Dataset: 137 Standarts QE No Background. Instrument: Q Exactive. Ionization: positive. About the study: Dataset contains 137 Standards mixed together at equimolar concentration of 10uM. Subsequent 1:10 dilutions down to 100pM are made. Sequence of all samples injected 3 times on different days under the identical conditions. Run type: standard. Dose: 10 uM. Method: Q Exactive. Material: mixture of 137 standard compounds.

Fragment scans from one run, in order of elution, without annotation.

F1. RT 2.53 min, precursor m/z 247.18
strong (>30%): 247.180
medium (5-30%): 186.928 168.917
weak (<5%): 161.107 187.001

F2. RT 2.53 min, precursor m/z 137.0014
strong (>30%): 116.005 107.000
medium (5-30%): 86.004 76.999 95.009 125.011

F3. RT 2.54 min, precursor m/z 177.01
strong (>30%): 116.966 116.005 117.003 107.000
medium (5-30%): 149.023 107.998 80.945 79.022 147.005 148.955 121.101 98.956 132.961 146.959 128.951

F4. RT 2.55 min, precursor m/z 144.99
strong (>30%): 122.019 123.991 114.986 79.022 121.966 134.920
medium (5-30%): 116.909 84.960 103.956 105.981

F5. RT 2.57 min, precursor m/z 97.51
strong (>30%): 86.004 76.999
medium (5-30%): 95.009 79.022

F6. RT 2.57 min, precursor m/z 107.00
strong (>30%): 86.004 76.999
medium (5-30%): 79.055 95.009 79.022

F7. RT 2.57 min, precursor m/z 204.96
strong (>30%): 187.050
medium (5-30%): 149.023 176.970 116.967 119.061
weak (<5%): 161.071

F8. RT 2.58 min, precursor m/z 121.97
strong (>30%): 116.966 80.946
medium (5-30%): 98.956

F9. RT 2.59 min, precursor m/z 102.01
strong (>30%): 97.008 78.998 79.018 83.010
medium (5-30%): 88.001 90.024 84.053 89.999 88.023

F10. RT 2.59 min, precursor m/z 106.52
strong (>30%): 86.004 76.999
medium (5-30%): 95.009 79.055 79.022

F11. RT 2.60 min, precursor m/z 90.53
strong (>30%): 86.004 88.005 79.018 76.999
medium (5-30%): 88.000 88.024 78.995 83.010 79.938

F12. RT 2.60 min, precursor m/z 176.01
strong (>30%): 116.005 107.000
medium (5-30%): 146.007 125.011 137.002
weak (<5%): 97.995

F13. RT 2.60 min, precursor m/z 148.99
strong (>30%): 121.029 116.966
medium (5-30%): 115.970 121.966 138.986 79.949 93.034 80.946 108.017 130.967 98.956 146.959
weak (<5%): 89.940

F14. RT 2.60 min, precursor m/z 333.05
strong (>30%): 299.057 167.026 200.006 268.092
medium (5-30%): 168.034 300.064 274.061

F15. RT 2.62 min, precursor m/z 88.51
strong (>30%): 86.004 76.999
medium (5-30%): 79.022

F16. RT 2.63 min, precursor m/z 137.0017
strong (>30%): 116.005 107.000
medium (5-30%): 86.004 76.999 95.009 125.011
weak (<5%): 97.995

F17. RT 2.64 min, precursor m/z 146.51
strong (>30%): 116.005 107.000
medium (5-30%): 87.045 117.003 125.011 86.004 123.964 79.022 137.011

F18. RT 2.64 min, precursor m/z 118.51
strong (>30%): 86.004 76.999 91.055
medium (5-30%): 116.006 95.009 107.000 79.022

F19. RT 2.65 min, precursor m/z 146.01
strong (>30%): 116.005
medium (5-30%): 107.000 87.045 125.010 86.004 97.995 79.022

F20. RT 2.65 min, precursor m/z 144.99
strong (>30%): 122.019 114.986 79.022 123.992 121.966 134.920
medium (5-30%): 103.956 105.981 84.960 116.909 90.948

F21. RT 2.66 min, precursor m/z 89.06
strong (>30%): 87.005 86.004 76.999
medium (5-30%): 78.000 82.012 77.989
weak (<5%): 79.021

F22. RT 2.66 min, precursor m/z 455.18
strong (>30%): 308.125
medium (5-30%): 134.060 175.072

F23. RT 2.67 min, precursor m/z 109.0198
strong (>30%): 86.004 76.999
medium (5-30%): 95.009 81.070 88.000 79.022

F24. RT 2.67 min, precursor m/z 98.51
strong (>30%): 86.004 76.999
medium (5-30%): 95.009 87.005 80.946 79.022 81.070

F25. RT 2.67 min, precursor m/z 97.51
strong (>30%): 86.004 76.999
medium (5-30%): 95.009 79.022

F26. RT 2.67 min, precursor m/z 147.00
strong (>30%): 117.003 123.964 137.012 116.005 107.998
medium (5-30%): 107.000 79.022 78.014 124.015 108.994 119.001 123.991
weak (<5%): 84.960 105.954

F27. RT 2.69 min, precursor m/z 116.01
strong (>30%): 86.004 76.999 75.027 93.037 107.000
medium (5-30%): 95.009 79.022
weak (<5%): 108.995

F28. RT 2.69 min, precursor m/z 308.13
strong (>30%): 175.072 134.060

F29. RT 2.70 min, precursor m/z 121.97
strong (>30%): 116.966 80.946
medium (5-30%): 98.956

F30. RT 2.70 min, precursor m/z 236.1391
strong (>30%): 236.139 194.092
medium (5-30%): 164.107 122.060 218.129 177.066 190.086 176.082 146.023
weak (<5%): 151.086 163.050 105.034 133.076 148.039

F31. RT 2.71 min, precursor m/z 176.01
strong (>30%): 116.005 107.000
medium (5-30%): 146.007 125.011 137.002 97.995

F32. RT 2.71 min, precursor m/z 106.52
strong (>30%): 86.004 76.999
medium (5-30%): 95.009 79.055 79.022

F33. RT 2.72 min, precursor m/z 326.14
strong (>30%): 175.072 326.136 176.080 177.088
medium (5-30%): 308.125

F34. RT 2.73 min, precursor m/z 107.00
strong (>30%): 86.004 76.999
medium (5-30%): 95.009 79.055 79.022
weak (<5%): 107.000

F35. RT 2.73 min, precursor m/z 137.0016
strong (>30%): 116.005 107.000
medium (5-30%): 86.004 76.999 95.009 125.011

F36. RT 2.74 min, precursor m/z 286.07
strong (>30%): 225.071 216.066 234.077 204.066 213.071 220.061
medium (5-30%): 175.073 211.056 191.058 195.061 207.060 134.060 176.080 200.064 221.060 204.018
weak (<5%): 215.058 142.018 233.069 224.065 140.001 160.028 243.075

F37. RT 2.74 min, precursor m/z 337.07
strong (>30%): 307.141 176.969 242.055 245.060 236.054 212.054 214.985
medium (5-30%): 308.124 243.049 237.061 176.080 223.064 255.063 175.073 241.995 232.069 242.980 227.049 79.022 177.088 156.163 76.973

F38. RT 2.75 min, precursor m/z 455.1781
strong (>30%): 308.125
medium (5-30%): 134.060 175.072

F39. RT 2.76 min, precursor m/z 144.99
strong (>30%): 114.986 79.022 122.019 123.991 121.966 134.920
medium (5-30%): 116.909 105.981 84.960
weak (<5%): 103.956

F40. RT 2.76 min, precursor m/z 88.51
strong (>30%): 86.004 76.999
medium (5-30%): 79.022
weak (<5%): 77.989
